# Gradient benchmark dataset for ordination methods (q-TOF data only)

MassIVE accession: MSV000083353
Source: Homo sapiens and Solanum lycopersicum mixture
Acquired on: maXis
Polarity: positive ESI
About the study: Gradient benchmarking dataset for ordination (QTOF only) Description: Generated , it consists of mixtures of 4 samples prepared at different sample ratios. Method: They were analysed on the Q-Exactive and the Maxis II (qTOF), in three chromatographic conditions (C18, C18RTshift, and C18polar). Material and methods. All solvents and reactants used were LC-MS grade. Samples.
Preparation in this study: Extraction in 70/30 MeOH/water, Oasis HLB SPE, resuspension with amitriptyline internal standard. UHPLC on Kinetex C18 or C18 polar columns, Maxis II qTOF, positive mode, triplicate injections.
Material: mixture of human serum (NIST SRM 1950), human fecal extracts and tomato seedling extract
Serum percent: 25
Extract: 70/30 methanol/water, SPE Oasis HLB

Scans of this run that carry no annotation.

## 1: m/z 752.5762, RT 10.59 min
m/e,relative abundance
374.3021,1.00
375.2515,0.04
375.3043,0.23
376.3083,0.04
377.2632,0.03
401.2653,0.24
402.2703,0.03

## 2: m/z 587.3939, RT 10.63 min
m/e,relative abundance
95.0847,0.03
98.9764,0.05
113.0599,0.09
158.9990,0.03
177.0058,0.03
188.1138,0.07
197.1241,0.03
201.0070,0.07
209.1193,1.00
210.1205,0.03
218.1245,0.38
219.0180,0.09
230.1360,0.03
301.2499,0.03
333.2108,0.08
334.2154,0.03
357.2084,0.17
358.2128,0.04
361.2010,0.06
375.2198,0.40
376.2248,0.09
398.2554,0.18
398.7604,0.09
399.2193,0.13
417.2289,0.15
418.2324,0.04
477.2614,0.03
558.0121,0.04

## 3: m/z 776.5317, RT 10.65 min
m/e,relative abundance
209.1194,0.10
218.1250,0.06
398.2577,0.20
398.7596,0.10
399.2607,0.03
401.2654,1.00
402.2686,0.10

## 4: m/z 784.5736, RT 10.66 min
m/e,relative abundance
125.0210,0.03
301.2513,0.02
401.2655,1.00
402.2688,0.51
403.2721,0.23
404.2748,0.04
405.2968,0.22
406.3001,0.06

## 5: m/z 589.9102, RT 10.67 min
m/e,relative abundance
95.0497,0.03
95.0864,0.03
98.9742,0.08
113.0584,0.10
121.1015,0.03
177.0082,0.04
179.1066,0.04
188.1132,0.06
197.1211,0.04
201.0072,0.04
209.1193,1.00
210.1226,0.04
218.1249,0.26
219.0172,0.08
301.2524,0.04
333.2104,0.08
357.2078,0.24
358.2123,0.04
361.2000,0.04
375.2192,0.34
376.2242,0.10
398.2580,0.15
398.7604,0.06
399.2233,0.15
400.2251,0.04
417.2295,0.20
418.2293,0.05
477.2490,0.04

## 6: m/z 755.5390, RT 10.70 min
m/e,relative abundance
125.0209,0.02
209.1201,0.04
374.3019,0.12
375.3082,0.03
377.2654,0.31
378.2683,0.08
401.2651,1.00
402.2688,0.25
403.2711,0.03
405.2975,0.03

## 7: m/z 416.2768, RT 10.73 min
m/e,relative abundance
95.0860,0.03
109.1012,0.04
119.0853,0.03
121.1000,0.03
136.0392,0.16
136.0888,0.03
137.0957,0.07
149.0946,0.04
152.0335,0.08
154.0477,0.04
164.0828,0.14
165.0908,1.00
166.0940,0.07
177.0895,0.05
180.0284,0.03
189.0903,0.03
191.1059,0.04
203.1067,0.03
204.0632,0.03
205.1224,0.09
218.0831,0.03
232.0969,0.04
236.0892,0.02
246.1139,0.03
400.2953,0.04

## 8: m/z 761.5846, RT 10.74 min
m/e,relative abundance
184.0722,0.10
377.2665,0.16
378.2661,0.04
379.2176,0.03
379.2821,0.30
380.2837,0.15
401.2653,0.77
402.2695,0.81
403.2703,0.20
404.2752,0.03
405.2975,1.00
406.3007,0.26
407.3086,0.03

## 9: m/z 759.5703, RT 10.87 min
m/e,relative abundance
377.2654,0.57
378.2691,0.14
379.2796,0.11
401.2654,0.04
405.2968,1.00
406.3008,0.21

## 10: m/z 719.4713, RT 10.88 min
m/e,relative abundance
174.9882,0.15
176.9887,0.13
185.0097,0.14
189.0036,0.28
191.0008,0.12
203.0203,0.13
209.0791,0.22
225.0422,0.26
239.0568,0.17
253.0708,0.21
271.0439,0.13
319.1975,0.14
327.1050,0.12
331.1698,0.66
332.1708,0.16
335.1585,0.27
337.1669,1.00
337.2031,0.45
338.1724,0.24
339.1630,0.31
363.1614,0.71
363.2885,0.27
364.1638,0.23
365.2664,0.27
377.2650,0.27
379.2811,0.40
380.2855,0.12
439.2323,0.31

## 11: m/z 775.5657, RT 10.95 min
m/e,relative abundance
359.2554,0.04
377.2654,0.05
379.2806,0.27
380.2832,0.07
401.2650,0.04
416.3123,0.07
417.3155,0.03
419.2760,1.00
420.2797,0.26
421.2831,0.04

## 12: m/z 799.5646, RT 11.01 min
m/e,relative abundance
359.2566,0.03
403.2813,0.43
404.2847,0.11
419.2761,1.00
420.2797,0.25
421.2827,0.04

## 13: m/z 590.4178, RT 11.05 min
m/e,relative abundance
98.9740,0.23
113.0573,0.06
131.0833,0.07
149.1352,0.06
177.1626,0.06
180.1143,0.14
189.1231,0.14
198.1275,0.10
201.0061,0.09
210.1302,0.40
219.1304,0.10
279.1000,0.06
335.2223,0.13
340.2529,0.05
359.2255,1.00
360.2329,0.31
370.2580,0.08
370.7579,0.07
371.2705,0.09
377.2399,0.34
378.2336,0.13
400.2697,0.29
400.7723,0.18
401.2361,0.34
401.2749,0.12
402.2375,0.11
419.2465,0.12
420.2618,0.08

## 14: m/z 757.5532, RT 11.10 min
m/e,relative abundance
377.2654,0.46
378.2693,0.10
403.2813,1.00
404.2850,0.24
405.2886,0.03

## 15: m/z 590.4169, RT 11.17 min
m/e,relative abundance
98.9740,0.06
113.0586,0.05
121.1002,0.04
145.1011,0.04
147.1168,0.04
180.1152,0.05
189.1216,0.09
198.1252,0.05
201.0074,0.06
210.1270,1.00
211.1290,0.06
219.0188,0.09
219.1324,0.31
303.2709,0.06
321.2779,0.37
322.2803,0.09
335.2237,0.14
359.2243,0.89
360.2274,0.20
363.2213,0.06
377.2349,0.50
378.2375,0.12
400.2721,0.30
400.7747,0.18
401.2342,0.35
402.2373,0.11
419.2459,0.21
420.2511,0.04

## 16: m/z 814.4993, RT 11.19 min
m/e,relative abundance
184.0718,0.04
278.0981,0.05
303.2654,0.07
317.1201,0.03
332.1786,0.36
333.1829,0.13
334.1891,0.03
351.1987,0.11
356.1785,0.05
364.1685,0.12
365.1748,0.04
372.1934,0.03
373.2029,0.07
374.1899,0.41
375.1968,1.00
376.2016,0.24
377.2016,0.03
392.1965,0.03
393.2027,0.03
417.2064,0.33
418.2107,0.10
434.2111,0.08
435.2199,0.27
436.2253,0.10
494.2309,0.09
495.2363,0.02
610.4377,0.09
611.4417,0.04

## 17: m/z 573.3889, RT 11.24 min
m/e,relative abundance
95.0486,0.07
113.0596,0.22
169.0138,0.06
171.0101,0.04
173.0088,0.10
181.0513,0.04
183.0316,0.15
185.0257,0.07
187.0277,0.09
195.0687,0.09
197.0245,0.04
197.0477,0.22
199.0352,0.04
201.0425,0.07
209.0826,0.15
211.0679,0.08
225.0401,0.04
277.2511,1.00
278.2550,0.23
295.2622,0.31
296.2642,0.06
309.1717,0.12
310.1787,0.04
366.1939,0.04
381.1956,0.05
383.1996,0.06
411.2057,0.09
413.1973,0.06

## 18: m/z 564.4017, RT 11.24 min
m/e,relative abundance
95.0488,0.14
113.0587,0.39
171.0076,0.10
177.0047,0.10
183.0495,0.10
185.0238,0.13
189.0202,0.12
197.0572,0.11
197.1207,0.09
199.0413,0.15
201.0061,0.13
206.1261,0.11
210.1288,0.19
211.0747,0.13
215.1292,0.16
248.1329,0.10
277.2512,1.00
278.2563,0.41
295.2664,0.25
296.2663,0.18
311.1711,0.10
351.2207,0.31
359.2342,0.14
369.2292,0.13
377.2361,0.11
393.2426,0.10
413.1971,0.13
453.2449,0.11

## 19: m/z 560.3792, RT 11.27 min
m/e,relative abundance
95.0489,0.11
113.0590,0.17
167.0384,0.05
169.0172,0.04
173.0110,0.09
175.0047,0.04
181.0511,0.04
183.0304,0.15
185.0264,0.06
187.0267,0.12
195.0700,0.05
197.0471,0.20
199.0204,0.04
199.0440,0.08
201.0389,0.04
209.0841,0.12
211.0803,0.05
277.2520,1.00
278.2566,0.21
295.2645,0.25
296.2659,0.04
309.1695,0.07
366.1989,0.04
381.1974,0.06
383.2062,0.04
399.2030,0.04
411.2032,0.08
413.2010,0.05

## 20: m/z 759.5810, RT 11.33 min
m/e,relative abundance
125.0205,0.03
184.0730,0.06
376.3194,0.02
377.2657,1.00
378.2694,0.25
379.2729,0.03
403.2806,0.89
404.2838,0.22
405.2920,0.13
406.2955,0.02

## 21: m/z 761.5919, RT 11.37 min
m/e,relative abundance
125.0208,0.02
184.0726,0.13
377.2670,0.12
378.2673,0.05
381.2969,0.23
382.3000,0.06
392.2784,0.03
400.2514,0.03
403.2804,1.00
404.2841,0.33
405.2945,0.11
406.2980,0.02

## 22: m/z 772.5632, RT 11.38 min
m/e,relative abundance
118.0875,0.06
136.0417,0.04
154.0483,0.06
173.9640,0.04
183.0632,0.04
184.0746,0.21
191.9720,0.05
247.2449,0.03
267.1093,0.03
306.2949,0.04
357.2795,0.03
374.2681,0.10
377.2525,0.06
381.2954,1.00
382.3007,0.21
391.2778,0.06
392.2805,0.69
393.2825,0.21
395.1654,0.04
395.3125,0.89
396.3122,0.16
399.2487,0.03
403.2784,0.11
404.2805,0.05
414.2645,0.10
415.2022,0.03
415.2724,0.09
769.5142,0.04

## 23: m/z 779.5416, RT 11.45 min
m/e,relative abundance
399.2508,1.00
400.2545,0.37
401.2557,0.05
403.2811,0.94
404.2853,0.18
405.2902,0.04

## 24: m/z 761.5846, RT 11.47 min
m/e,relative abundance
184.0729,0.03
381.2971,0.28
382.3013,0.08
399.2500,0.14
400.2552,0.14
401.2571,0.04
403.2814,1.00
404.2842,0.27
405.2876,0.05

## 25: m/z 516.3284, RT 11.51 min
m/e,relative abundance
132.0430,0.14
134.0595,0.36
144.0546,0.03
153.0413,0.03
160.0393,0.86
161.0424,0.11
178.0500,1.00
179.0526,0.13
180.0599,0.02
196.0595,0.22
197.0801,0.05
238.0712,0.54
239.0735,0.06
374.2667,0.03
516.3357,0.02

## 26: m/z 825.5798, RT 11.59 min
m/e,relative abundance
125.0213,0.16
303.2693,0.02
385.2682,0.20
386.2735,0.05
403.2805,0.74
404.2865,0.22
405.2860,0.03
442.2355,0.02
443.2429,0.02
445.2165,0.05
445.2910,1.00
446.2273,0.03
446.2963,0.26
447.2934,0.06

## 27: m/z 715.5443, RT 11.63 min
m/e,relative abundance
125.0204,0.03
177.0538,0.06
335.2552,1.00
336.2577,0.21
337.2623,0.02
403.2808,0.81
404.2840,0.16
405.2888,0.03

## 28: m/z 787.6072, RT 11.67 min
m/e,relative abundance
125.0214,0.03
184.0713,0.41
185.0722,0.03
335.2512,0.02
403.2808,1.00
404.2845,0.60
405.2889,0.12
407.3112,0.15
408.3173,0.03

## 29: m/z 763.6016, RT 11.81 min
m/e,relative abundance
379.2813,1.00
380.2851,0.23
381.2880,0.03
407.3126,0.44
408.3165,0.11

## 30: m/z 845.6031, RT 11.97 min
m/e,relative abundance
305.2820,0.03
387.2896,0.06
418.3334,0.04
419.2990,0.03
419.3304,0.05
421.2910,0.37
422.2977,0.08
423.2945,0.02
447.3073,1.00
448.3105,0.29
449.3098,0.08

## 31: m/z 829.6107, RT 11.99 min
m/e,relative abundance
387.2870,0.03
403.2795,0.02
405.2969,0.24
406.2985,0.06
407.3102,0.02
443.2760,0.06
444.2832,0.02
447.3067,1.00
448.3114,0.26
449.3124,0.03

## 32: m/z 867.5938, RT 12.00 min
m/e,relative abundance
383.2568,0.03
387.2878,0.02
443.2741,0.41
444.2797,0.16
447.3071,1.00
448.3094,0.13
485.3593,0.31
486.3625,0.09

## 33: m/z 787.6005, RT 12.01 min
m/e,relative abundance
184.0731,0.12
221.1738,0.02
236.1613,0.03
250.1778,0.08
266.1700,0.02
403.2849,0.04
405.2965,1.00
406.3006,0.25
407.3049,0.06

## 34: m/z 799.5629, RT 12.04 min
m/e,relative abundance
375.2492,0.13
376.2529,0.03
387.2909,0.03
447.3075,1.00
448.3100,0.24
449.3176,0.03

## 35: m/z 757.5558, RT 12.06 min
m/e,relative abundance
184.0721,0.20
250.1781,0.02
375.2492,1.00
376.2531,0.29
377.2605,0.03
377.2998,0.03
402.3030,0.02
403.2851,0.03
405.2975,0.55
406.3018,0.17
407.3029,0.03
643.4605,0.03

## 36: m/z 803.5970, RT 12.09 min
m/e,relative abundance
184.0763,0.03
244.1268,0.03
313.2688,0.02
317.1255,0.02
347.1797,0.03
361.2643,0.03
375.2415,0.03
405.2972,1.00
406.2990,0.27
407.2971,0.02
418.2943,0.02
419.2768,0.13
420.2690,0.03
421.2256,0.02
421.2917,0.46
422.2954,0.15
423.2370,0.02
423.3014,0.03
447.3058,0.11
448.3120,0.07
449.3113,0.02

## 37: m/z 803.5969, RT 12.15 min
m/e,relative abundance
125.0228,0.04
361.2715,0.09
405.2973,0.83
406.3007,0.18
419.2782,0.03
421.2351,0.03
421.2923,1.00
422.2964,0.24

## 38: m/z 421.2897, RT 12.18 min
m/e,relative abundance
95.0839,0.03
109.0634,0.03
121.0638,0.04
130.9984,0.03
135.1167,0.03
136.0519,0.05
137.0593,1.00
138.0637,0.14
149.0583,0.02
149.0987,0.06
151.0760,0.04
153.0218,0.04
163.0749,0.19
164.0824,0.04
176.9841,0.03
177.0902,0.98
178.0948,0.17
179.0980,0.04
185.0102,0.03
189.0047,0.04
191.1066,0.26
192.1078,0.06
199.0268,0.06
205.1221,0.03
217.0348,0.03
361.2755,0.04
401.3220,0.03
421.2920,0.14

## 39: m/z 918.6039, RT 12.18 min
m/e,relative abundance
227.1394,0.03
236.0898,0.05
319.2453,0.06
320.2423,0.02
337.2518,0.26
338.2542,0.06
339.2639,0.02
355.2618,0.03
357.2742,0.04
490.2951,1.00
491.2966,0.35
492.3018,0.09
508.3054,0.14
509.3036,0.05
526.3167,0.08
846.5712,0.04
847.5750,0.02
864.5766,0.04
865.5818,0.04
882.5906,0.03
883.5864,0.04
900.6135,0.03

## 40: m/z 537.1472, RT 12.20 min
m/e,relative abundance
167.0554,0.06
207.0341,0.08
209.0268,0.04
223.0624,0.67
224.0643,0.12
225.0428,0.62
226.0405,0.16
227.0421,0.07
267.0001,0.29
267.9969,0.04
268.9964,0.05
281.0505,0.13
282.0596,0.03
282.2748,0.04
285.0103,1.00
286.0127,0.18
287.0060,0.12
299.0619,0.60
300.0635,0.15
301.0621,0.08
303.0201,0.05
355.0688,0.86
356.0707,0.30
357.0699,0.17
359.0265,0.05
360.0328,0.04
371.1040,0.05
535.2686,0.20

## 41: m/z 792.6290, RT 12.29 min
m/e,relative abundance
150.0886,0.03
178.1234,0.03
184.0745,0.07
192.1356,0.02
206.1542,0.04
220.1672,0.03
221.1782,0.04
222.1838,0.03
236.1591,0.11
237.1670,0.03
250.1761,0.30
251.1790,0.02
266.1728,0.04
313.2697,0.03
362.3065,0.03
393.2979,0.04
405.2953,0.15
406.2976,0.06
407.3131,1.00
408.2489,0.02
408.3152,0.24
409.1795,0.02
409.3224,0.05

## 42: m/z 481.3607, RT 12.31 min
m/e,relative abundance
137.0490,0.05
151.0474,0.05
185.9856,0.07
219.0177,0.05
479.3348,0.06
481.3648,1.00

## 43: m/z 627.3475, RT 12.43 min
m/e,relative abundance
93.0742,0.06
109.0993,0.07
137.0584,0.05
149.1300,0.09
165.0950,0.07
182.0490,0.62
192.0460,0.08
194.0472,0.12
243.0861,0.22
250.1187,0.20
251.1154,0.07
265.0703,0.27
266.0664,0.05
271.1422,0.06
283.2431,0.05
295.1400,0.06
301.2047,0.05
311.2930,0.06
379.2574,0.05
478.0051,0.09
478.9861,0.07
542.0062,0.14
560.3219,0.10
623.0275,0.07
623.9609,0.07
624.0331,1.00
625.0299,0.19
625.3452,0.07

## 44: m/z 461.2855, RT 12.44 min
m/e,relative abundance
107.0858,0.02
121.1015,0.03
135.0842,0.03
136.0862,0.03
137.0612,0.03
137.0961,0.12
147.1188,0.02
149.0950,0.04
164.0832,0.16
165.0903,1.00
166.0937,0.07
177.0590,0.04
177.0885,0.03
179.0652,0.03
181.0564,0.02
185.1352,0.02
190.0999,0.02
191.1033,0.02
205.1210,0.09
209.0777,0.02
401.2696,0.08
402.2704,0.04
414.3479,0.07
461.2902,0.15

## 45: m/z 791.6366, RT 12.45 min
m/e,relative abundance
81.0712,0.03
103.0761,0.03
184.0735,0.29
262.2547,0.12
263.2651,0.03
280.2575,0.08
281.2607,0.04
313.2729,0.39
314.2803,0.08
315.2796,0.04
360.2301,0.07
362.3064,0.06
380.3144,0.03
381.1852,0.05
406.3261,0.04
407.1966,0.03
407.3126,1.00
408.3120,0.35
409.3227,0.08
422.3292,0.03
434.2668,0.03
445.2885,0.03
654.4847,0.06
672.4915,0.05
673.4966,0.04
789.4751,0.07
789.5533,0.09
789.6291,0.03

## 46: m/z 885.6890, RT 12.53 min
m/e,relative abundance
201.1680,0.02
229.0565,0.03
305.2883,0.03
339.2690,0.03
357.2798,0.02
454.3404,1.00
455.3451,0.52
456.3181,0.03
456.3528,0.10
492.3069,0.07
493.3141,0.03
807.5275,0.02
883.5548,0.02
885.6865,0.18

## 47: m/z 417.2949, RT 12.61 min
m/e,relative abundance
123.0794,0.06
135.0808,0.02
147.1218,0.02
151.0750,1.00
152.0780,0.12
159.1166,0.03
161.1320,0.17
162.1354,0.04
177.0906,0.05
191.1057,0.16
192.1099,0.04
205.1249,0.04
255.2096,0.14
256.2123,0.06
273.2220,0.16
274.2240,0.02
417.2912,0.02

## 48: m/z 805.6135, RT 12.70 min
m/e,relative abundance
125.0203,0.03
313.2766,0.02
363.2884,0.02
405.2973,1.00
406.3003,0.26
407.3046,0.04
420.3093,0.02
421.3126,0.03
423.3076,0.96
424.3113,0.21
425.3094,0.03

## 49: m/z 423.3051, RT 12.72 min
m/e,relative abundance
95.0835,0.05
108.0439,0.17
109.0320,0.02
109.0465,0.04
109.1017,0.07
110.0611,0.15
111.0562,0.03
116.9830,0.02
136.0396,1.00
137.0426,0.29
138.0541,0.06
154.0501,0.09
164.0349,0.02
206.0818,0.04
248.1285,0.03
262.1398,0.05
290.1748,0.02
333.2174,0.02
363.2835,0.09
376.3157,0.03
377.3210,0.03
402.3013,0.07
403.3034,0.08
404.3083,0.03
420.3107,0.28
421.3141,0.29
423.3075,0.48

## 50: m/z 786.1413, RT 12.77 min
m/e,relative abundance
125.0044,0.03
149.0930,0.06
184.0726,1.00
185.0767,0.11
186.0729,0.02
201.1653,0.03
202.1661,0.02
214.0406,0.03
239.0910,0.03
305.2453,0.03
323.1482,0.03
357.0641,0.02
373.2724,0.02
378.2961,0.04
405.2975,0.12
407.3214,0.04
423.2957,0.03
424.3110,0.05
464.2445,0.03
464.2904,0.05
524.4644,0.03
524.4998,0.04
524.5261,0.04
525.5167,0.05
786.1481,0.24

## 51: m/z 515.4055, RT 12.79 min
m/e,relative abundance
123.0822,0.06
137.0974,0.06
164.0948,0.05
165.0908,1.00
166.0962,0.13
167.0939,0.06
181.0908,0.05
184.0740,0.04
191.1027,0.05
193.0843,0.05
228.2325,0.11
229.2366,0.06
256.2660,0.26
257.2663,0.08
263.1586,0.04
283.2666,0.30
284.2632,0.05
372.3264,0.07
512.4967,0.08
513.5175,0.04
